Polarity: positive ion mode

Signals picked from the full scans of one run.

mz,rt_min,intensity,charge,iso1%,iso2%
586.3,64.47,2.8e5,-,-,-
685.9,64.47,2.8e5,-,-,-
664.8,64.47,2.0e5,-,-,-
364.2,64.47,1.9e5,-,-,-
606.2,64.52,4.2e5,-,-,-
437.8,64.52,4.1e5,-,-,-
627.1,64.52,4.0e5,-,-,-
431.1,64.52,3.5e5,-,-,-
629.8,64.52,3.2e5,-,-,-
677.6,64.52,2.9e5,-,-,-
575.9,64.52,2.9e5,-,-,-
432.9,64.52,2.8e5,-,-,-
642.3,64.52,2.4e5,-,-,-
503.3,64.52,2.2e5,-,-,-
649.2,64.57,4.1e5,1,64,-
688.4,64.57,4.0e5,-,-,-
516.6,64.57,3.1e5,-,-,-
689.7,64.57,3.0e5,-,-,-
527.6,64.57,3.0e5,-,-,-
684.4,64.57,2.8e5,-,-,-
657.7,64.57,2.7e5,-,-,-
447.1,64.57,2.5e5,-,-,-
699.7,64.57,2.5e5,-,-,-
476.0,64.57,2.3e5,-,-,-
686.5,64.57,2.2e5,-,-,-
456.9,64.57,2.2e5,-,-,-
534.2,64.57,2.2e5,-,-,-
709.5,64.57,2.2e5,-,-,-
736.8,64.57,2.2e5,-,-,-
765.5,64.57,2.1e5,-,-,-
579.4,64.57,2.1e5,-,-,-
646.1,64.57,2.1e5,-,-,-
352.1,64.57,2.1e5,-,-,-
514.3,64.57,1.8e5,-,-,-
731.9,64.57,1.8e5,-,-,-
546.0,64.61,3.9e5,-,-,-
665.6,64.61,3.3e5,-,-,-
793.7,64.61,2.8e5,-,-,-
680.5,64.61,2.8e5,-,-,-
772.5,64.61,2.8e5,-,-,-
